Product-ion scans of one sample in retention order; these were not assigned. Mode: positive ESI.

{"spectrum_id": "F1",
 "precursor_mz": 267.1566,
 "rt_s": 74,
 "mz": [109.105, 159.964, 166.087, 166.117, 167.112, 183.083, 183.112, 188.072, 207.015, 207.099, 208.114, 208.169, 209.084, 222.062, 229.120, 231.126, 232.928, 244.030],
 "RelativeIntensity": [73, 46, 97, 73, 100, 57, 100, 68, 46, 81, 57, 68, 65, 76, 70, 68, 65, 68]}

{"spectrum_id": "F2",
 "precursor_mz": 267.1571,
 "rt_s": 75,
 "mz": [109.061, 112.081, 130.084, 138.101, 166.083, 176.088, 180.987, 208.178, 215.011, 225.045, 230.144, 247.085, 248.037, 248.166, 249.209, 251.124, 260.993, 267.154],
 "RelativeIntensity": [7, 14, 14, 13, 22, 22, 15, 10, 14, 14, 11, 13, 15, 14, 15, 18, 9, 100]}

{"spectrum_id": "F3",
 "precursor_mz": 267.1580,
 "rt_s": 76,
 "mz": [120.083, 129.089, 133.108, 145.039, 183.094, 193.200, 203.055, 211.029, 214.915, 230.897, 240.160, 245.036, 249.149, 250.125, 251.127, 267.155],
 "RelativeIntensity": [20, 14, 22, 20, 11, 23, 18, 13, 17, 20, 23, 14, 17, 22, 13, 100]}

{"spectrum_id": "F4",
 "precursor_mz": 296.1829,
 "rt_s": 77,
 "mz": [99.047, 116.071, 128.939, 166.084, 181.084, 182.808, 183.101, 183.164, 184.101, 186.987, 210.047, 216.122, 235.113, 247.082, 250.033, 257.070, 258.960, 261.064, 261.118, 275.262, 277.059],
 "RelativeIntensity": [11, 17, 12, 16, 7, 7, 100, 6, 9, 11, 17, 14, 8, 11, 5, 7, 11, 6, 9, 14, 9]}

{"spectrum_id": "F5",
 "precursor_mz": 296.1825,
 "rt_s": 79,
 "mz": [109.066, 120.082, 136.075, 150.087, 181.081, 183.099, 184.107, 184.968, 203.057, 204.083, 206.082, 223.030, 242.140, 254.010, 263.130, 277.077, 277.290, 278.123, 278.977],
 "RelativeIntensity": [13, 15, 7, 15, 11, 100, 16, 9, 4, 11, 17, 11, 13, 11, 14, 16, 11, 10, 7]}

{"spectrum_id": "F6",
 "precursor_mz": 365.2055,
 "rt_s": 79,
 "mz": [111.893, 114.089, 118.047, 118.066, 136.075, 144.083, 146.061, 148.042, 148.061, 159.095, 161.092, 170.052, 172.081, 183.098, 187.979, 188.070, 189.075, 205.097, 206.100, 207.076, 207.116, 218.062, 229.102, 232.075, 235.088, 251.084, 251.234, 287.048, 291.043, 293.146, 310.096, 320.199, 331.059, 346.160, 347.131, 349.078],
 "RelativeIntensity": [12, 15, 16, 19, 14, 13, 13, 12, 16, 20, 14, 14, 12, 18, 14, 100, 24, 57, 13, 19, 13, 12, 15, 16, 12, 16, 16, 13, 13, 17, 13, 17, 12, 13, 12, 17]}

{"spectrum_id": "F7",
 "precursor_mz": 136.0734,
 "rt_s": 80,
 "mz": [91.054, 136.072],
 "RelativeIntensity": [11, 100]}

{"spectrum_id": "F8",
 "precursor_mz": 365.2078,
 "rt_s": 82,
 "mz": [144.047, 146.054, 147.036, 149.059, 157.058, 159.091, 167.066, 170.065, 177.017, 183.101, 186.124, 188.031, 188.069, 189.067, 198.938, 199.109, 205.095, 206.107, 206.151, 207.107, 229.090, 251.098, 251.123, 252.099, 255.163, 272.059, 280.973, 285.074, 290.092, 294.812, 298.149, 303.031, 303.090, 330.168, 333.131, 363.212],
 "RelativeIntensity": [20, 16, 14, 16, 20, 18, 14, 18, 19, 19, 14, 22, 89, 12, 10, 14, 100, 18, 10, 17, 20, 34, 18, 13, 14, 14, 12, 18, 24, 16, 12, 22, 12, 17, 19, 18]}

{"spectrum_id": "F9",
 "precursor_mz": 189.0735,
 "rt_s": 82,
 "mz": [114.108, 118.066, 140.050, 143.961, 143.994, 144.078, 146.040, 146.060, 147.065, 152.952, 160.070, 161.061, 170.065, 171.103, 172.081, 189.077],
 "RelativeIntensity": [20, 28, 34, 16, 22, 21, 29, 100, 19, 30, 19, 12, 23, 17, 28, 40]}

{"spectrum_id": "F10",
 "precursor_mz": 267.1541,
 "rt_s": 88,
 "mz": [97.065, 136.070, 140.111, 151.074, 159.074, 166.084, 167.066, 191.107, 191.146, 197.010, 207.124, 223.134, 233.187, 249.089, 249.139, 251.105, 267.156],
 "RelativeIntensity": [14, 17, 18, 14, 15, 12, 14, 11, 12, 18, 16, 17, 11, 16, 18, 17, 100]}

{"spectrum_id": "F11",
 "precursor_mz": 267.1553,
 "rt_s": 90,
 "mz": [134.073, 139.055, 154.093, 166.097, 181.132, 183.115, 193.084, 203.057, 208.097, 218.974, 221.069, 235.052, 249.060, 249.083, 249.221, 250.124, 251.095, 263.912, 267.156],
 "RelativeIntensity": [21, 23, 21, 19, 11, 29, 21, 26, 19, 21, 18, 21, 24, 19, 21, 17, 22, 20, 100]}

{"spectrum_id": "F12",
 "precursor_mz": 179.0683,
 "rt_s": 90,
 "mz": [106.040, 124.050, 144.112, 146.059, 159.967, 160.027, 179.071],
 "RelativeIntensity": [88, 66, 56, 100, 54, 56, 88]}

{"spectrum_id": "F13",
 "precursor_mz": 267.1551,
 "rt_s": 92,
 "mz": [123.087, 136.086, 149.081, 184.038, 205.040, 213.126, 224.099, 231.096, 231.138, 233.065, 249.095, 249.127, 249.151],
 "RelativeIntensity": [100, 69, 47, 67, 76, 47, 51, 42, 53, 51, 44, 44, 60]}

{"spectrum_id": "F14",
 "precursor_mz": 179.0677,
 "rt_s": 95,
 "mz": [124.005, 124.051, 142.060, 147.043, 155.065, 160.971, 176.072, 179.070],
 "RelativeIntensity": [22, 40, 35, 31, 39, 26, 18, 100]}

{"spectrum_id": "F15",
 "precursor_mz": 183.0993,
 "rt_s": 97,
 "mz": [95.041, 110.056, 114.039, 123.003, 123.062, 123.111, 124.050, 131.979, 139.109, 141.960, 147.077, 148.979, 149.982, 155.075, 159.970, 161.973, 165.093, 166.007, 166.097, 167.055, 177.980, 178.980, 183.099],
 "RelativeIntensity": [8, 7, 5, 7, 6, 2, 7, 7, 4, 5, 7, 8, 5, 7, 13, 8, 6, 7, 9, 7, 6, 6, 100]}

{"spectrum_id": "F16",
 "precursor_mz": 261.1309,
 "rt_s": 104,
 "mz": [111.038, 145.069, 159.021, 167.074, 169.134, 188.044, 195.103, 197.119, 202.896, 207.101, 207.136, 210.127, 214.104, 217.060, 219.060, 227.138, 233.071, 235.024, 238.997, 243.054, 243.088, 243.116, 243.153, 245.092, 252.138, 255.081, 261.132],
 "RelativeIntensity": [15, 16, 15, 8, 7, 8, 11, 8, 8, 8, 8, 9, 11, 9, 13, 11, 12, 10, 7, 10, 11, 12, 12, 7, 8, 9, 100]}

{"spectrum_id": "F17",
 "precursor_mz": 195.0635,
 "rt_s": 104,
 "mz": [107.090, 114.129, 155.003, 166.002, 171.911, 176.977, 177.094, 179.074],
 "RelativeIntensity": [64, 46, 70, 60, 12, 100, 52, 50]}

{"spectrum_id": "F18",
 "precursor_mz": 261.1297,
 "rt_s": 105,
 "mz": [116.073, 129.095, 172.968, 186.116, 220.042, 225.087, 230.125, 237.025, 243.094, 243.203, 245.066, 261.128],
 "RelativeIntensity": [6, 6, 5, 8, 3, 4, 8, 10, 9, 10, 7, 100]}

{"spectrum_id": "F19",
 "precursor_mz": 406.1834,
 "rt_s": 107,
 "mz": [110.067, 130.086, 133.101, 148.064, 152.050, 175.119, 181.059, 183.112, 205.088, 211.108, 211.136, 215.022, 225.075, 232.120, 239.111, 243.080, 245.088, 247.037, 249.093, 249.159, 250.140, 267.105, 269.130, 270.143, 283.127, 284.811, 293.105, 301.137, 307.128, 326.145, 331.040, 350.668, 362.995, 388.186, 397.688, 404.200],
 "RelativeIntensity": [22, 15, 17, 14, 12, 18, 15, 77, 12, 14, 15, 12, 14, 16, 15, 22, 14, 17, 18, 100, 15, 21, 17, 17, 15, 23, 17, 21, 15, 15, 18, 28, 14, 17, 17, 18]}

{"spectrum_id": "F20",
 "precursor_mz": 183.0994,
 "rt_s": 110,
 "mz": [97.968, 114.958, 119.087, 123.047, 123.080, 125.054, 125.114, 126.056, 133.028, 137.066, 137.110, 138.035, 141.075, 147.947, 155.100, 159.968, 160.080, 162.056, 165.091, 165.999, 167.097, 177.982, 183.097],
 "RelativeIntensity": [22, 22, 25, 10, 21, 27, 9, 28, 10, 19, 13, 24, 15, 13, 12, 43, 23, 30, 20, 22, 18, 18, 100]}

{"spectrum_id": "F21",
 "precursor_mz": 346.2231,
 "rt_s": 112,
 "mz": [102.000, 102.075, 102.092, 111.079, 123.113, 157.078, 167.097, 175.112, 183.101, 184.165, 185.090, 200.102, 217.153, 218.155, 220.757, 224.084, 224.114, 229.081, 233.080, 235.109, 242.021, 244.303, 255.112, 263.007, 274.082, 287.017, 290.129, 295.045, 303.059, 309.212, 310.123, 311.211, 319.775, 337.174, 340.028, 346.219],
 "RelativeIntensity": [9, 11, 34, 18, 18, 17, 22, 17, 15, 8, 11, 19, 18, 13, 13, 11, 12, 8, 15, 8, 14, 4, 4, 15, 12, 12, 12, 16, 11, 10, 10, 11, 16, 13, 15, 100]}

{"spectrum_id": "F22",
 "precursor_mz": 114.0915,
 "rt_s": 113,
 "mz": [81.266, 114.091],
 "RelativeIntensity": [13, 100]}

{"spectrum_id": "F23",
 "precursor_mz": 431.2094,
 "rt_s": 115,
 "mz": [84.091, 111.084, 112.086, 118.068, 129.068, 130.047, 145.057, 147.078, 183.044, 185.023, 201.051, 221.077, 225.063, 228.136, 231.059, 233.077, 243.062, 251.067, 251.112, 257.150, 258.155, 270.105, 275.159, 276.161, 277.175, 285.700, 286.110, 297.197, 310.104, 327.186, 329.114, 353.113, 373.106, 412.126, 415.113, 416.110],
 "RelativeIntensity": [12, 27, 12, 11, 32, 15, 12, 28, 36, 16, 29, 12, 18, 13, 17, 17, 12, 12, 17, 100, 39, 11, 45, 13, 14, 11, 17, 12, 14, 11, 33, 25, 20, 14, 36, 12]}

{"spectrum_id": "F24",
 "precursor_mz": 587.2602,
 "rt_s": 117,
 "mz": [165.059, 167.097, 183.043, 201.053, 228.078, 238.068, 258.143, 259.056, 268.097, 269.081, 271.153, 285.074, 286.100, 295.093, 297.143, 298.042, 299.147, 300.053, 311.137, 313.113, 314.126, 314.176, 315.162, 327.131, 329.112, 355.077, 384.187, 398.089, 404.128, 415.114, 423.118, 441.150, 451.178, 462.667, 501.184, 587.260],
 "RelativeIntensity": [16, 16, 14, 27, 17, 17, 14, 15, 18, 15, 15, 16, 16, 30, 16, 15, 19, 15, 16, 34, 22, 15, 22, 24, 23, 18, 18, 15, 22, 15, 18, 18, 17, 17, 39, 100]}

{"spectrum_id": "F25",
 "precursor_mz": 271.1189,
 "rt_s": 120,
 "mz": [109.068, 139.036, 143.109, 169.064, 173.005, 180.059, 181.083, 183.053, 183.077, 186.091, 187.057, 187.139, 188.080, 192.105, 211.170, 212.073, 224.872, 225.123, 226.089, 228.112, 229.078, 229.122, 234.951, 235.137, 243.100, 246.062, 251.086, 252.084, 253.119, 254.105, 254.153, 255.049, 255.125, 262.099, 263.078, 271.120],
 "RelativeIntensity": [12, 12, 14, 11, 10, 11, 12, 13, 13, 9, 13, 12, 14, 11, 20, 14, 11, 9, 11, 9, 8, 15, 8, 19, 12, 16, 11, 12, 10, 13, 12, 12, 12, 14, 8, 100]}

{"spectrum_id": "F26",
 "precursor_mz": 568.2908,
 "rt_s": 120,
 "mz": [111.082, 121.102, 129.073, 139.126, 156.079, 162.029, 199.101, 211.055, 213.126, 232.054, 241.127, 247.094, 253.075, 253.113, 255.087, 261.182, 279.147, 280.109, 297.088, 297.144, 298.142, 313.077, 325.157, 329.206, 339.295, 349.186, 353.112, 369.115, 383.127, 383.158, 383.399, 429.096, 429.145, 437.161, 472.196, 476.108],
 "RelativeIntensity": [10, 16, 13, 16, 10, 18, 11, 11, 11, 14, 12, 12, 13, 13, 13, 10, 14, 18, 11, 100, 12, 12, 14, 11, 12, 11, 15, 11, 14, 16, 13, 11, 13, 11, 14, 11]}

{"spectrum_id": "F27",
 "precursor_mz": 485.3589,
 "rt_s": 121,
 "mz": [93.043, 102.091, 112.085, 134.079, 144.104, 153.090, 156.074, 170.994, 175.106, 184.168, 190.112, 207.076, 223.094, 239.059, 245.102, 249.174, 260.166, 283.117, 283.153, 285.093, 285.129, 289.116, 295.076, 297.138, 298.152, 299.143, 302.191, 329.163, 364.260, 392.831, 404.925, 419.866, 441.736, 445.364, 483.282, 485.356],
 "RelativeIntensity": [13, 24, 11, 11, 9, 10, 11, 10, 12, 10, 10, 9, 17, 8, 13, 9, 9, 13, 28, 18, 10, 9, 12, 24, 10, 10, 25, 19, 17, 13, 9, 16, 13, 9, 9, 100]}

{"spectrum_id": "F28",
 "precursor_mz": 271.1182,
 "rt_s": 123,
 "mz": [113.046, 114.093, 121.100, 129.054, 129.097, 139.074, 152.074, 165.097, 169.064, 182.014, 183.064, 184.067, 186.086, 191.104, 195.089, 198.930, 202.045, 202.096, 211.092, 212.077, 213.070, 213.108, 215.937, 224.111, 226.149, 228.118, 229.097, 240.978, 250.064, 252.081, 253.144, 254.092, 255.120, 259.091, 264.080, 271.116],
 "RelativeIntensity": [7, 9, 12, 10, 19, 12, 15, 17, 14, 12, 12, 17, 13, 9, 16, 10, 8, 10, 17, 10, 12, 25, 7, 14, 15, 17, 15, 10, 15, 12, 10, 12, 17, 15, 10, 100]}

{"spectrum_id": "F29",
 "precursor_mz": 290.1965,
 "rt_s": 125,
 "mz": [85.029, 107.043, 119.031, 123.044, 133.065, 139.039, 139.062, 143.069, 144.102, 145.047, 147.040, 153.051, 161.059, 163.040, 165.054, 169.049, 177.073, 179.072, 189.081, 204.125, 205.123, 207.061, 209.078, 230.987, 237.105, 239.136, 243.026, 245.067, 245.182, 248.031, 255.126, 266.081, 272.154, 275.047, 276.174, 290.197],
 "RelativeIntensity": [16, 8, 8, 15, 7, 58, 5, 5, 5, 12, 8, 5, 6, 7, 19, 6, 7, 7, 6, 6, 5, 7, 5, 5, 7, 5, 6, 6, 5, 7, 5, 6, 6, 5, 6, 100]}

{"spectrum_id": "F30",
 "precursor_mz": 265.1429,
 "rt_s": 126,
 "mz": [87.055, 93.068, 100.113, 101.103, 104.052, 105.078, 106.046, 109.066, 112.121, 129.068, 130.047, 130.129, 149.020, 158.093, 166.089, 169.046, 176.104, 193.084, 201.124, 203.113, 205.123, 214.994, 219.057, 221.045, 224.099, 224.126, 224.162, 229.030, 237.105, 246.019, 247.051, 247.129, 249.105, 249.143, 261.060, 261.167],
 "RelativeIntensity": [69, 49, 77, 62, 79, 62, 44, 90, 92, 67, 95, 79, 92, 69, 51, 59, 64, 77, 49, 85, 44, 51, 74, 100, 46, 51, 69, 59, 56, 46, 82, 64, 54, 54, 69, 87]}

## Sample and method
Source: Homo sapiens
Instrument: maXis
Method: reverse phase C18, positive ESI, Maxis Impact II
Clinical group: healthy
Time: Week 8
Material: skin swab, armpit
Data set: Lululemon clothes study
